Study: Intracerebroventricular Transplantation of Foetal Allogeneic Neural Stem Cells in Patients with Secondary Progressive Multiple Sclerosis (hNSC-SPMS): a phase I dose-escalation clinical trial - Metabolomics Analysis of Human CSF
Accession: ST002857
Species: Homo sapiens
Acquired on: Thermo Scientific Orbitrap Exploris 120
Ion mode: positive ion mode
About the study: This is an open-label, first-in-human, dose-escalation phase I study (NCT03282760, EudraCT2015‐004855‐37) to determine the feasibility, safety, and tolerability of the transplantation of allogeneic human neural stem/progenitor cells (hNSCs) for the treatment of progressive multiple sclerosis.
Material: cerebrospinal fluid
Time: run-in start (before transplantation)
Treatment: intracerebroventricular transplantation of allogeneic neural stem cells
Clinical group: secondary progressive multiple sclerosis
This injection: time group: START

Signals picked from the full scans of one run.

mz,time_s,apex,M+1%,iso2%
408.1180,132,2.1e5,-,-
177.0546,132,2.1e5,-,-
391.0915,132,1.9e5,-,-
435.0553,132,1.8e5,-,-
243.5221,132,1.4e5,-,-
151.1117,132,1.2e5,-,-
211.1692,132,1.1e5,-,-
481.0608,132,9.7e4,-,-
69.0447,132,8.3e4,-,-
67.0416,132,8.1e4,-,-
112.5198,132,4.9e4,-,-
199.1693,132,4.0e4,-,-
80.0495,132,2.5e5,-,-
249.2060,132,1.5e5,-,-
88.0758,132,1.1e5,-,-
554.2727,132,8.9e4,-,-
277.1773,132,8.3e4,-,-
255.1955,132,6.2e4,-,-
153.0910,132,4.7e4,-,-
487.1098,132,4.0e4,-,-
777.2333,132,2.7e5,-,-
90.0084,132,1.1e5,-,-
427.2667,132,1.0e5,-,-
227.2005,132,9.4e4,-,-
172.9563,132,6.6e4,-,-
241.1798,132,4.7e4,-,-
588.3251,132,4.1e4,-,-
171.1379,133,6.2e5,-,-
167.1250,133,4.3e5,-,-
423.1990,133,3.3e5,-,-
783.1863,133,2.0e5,-,-
153.1274,133,9.7e4,-,-
796.0769,133,7.9e4,-,-
809.0848,133,7.2e4,-,-
374.0795,133,2.1e5,-,-
355.2845,133,4.9e4,-,-
343.2664,133,4.3e4,-,-
155.9929,133,4.1e4,-,-
413.2875,133,4.8e5,21,-
99.0137,133,1.1e5,-,-
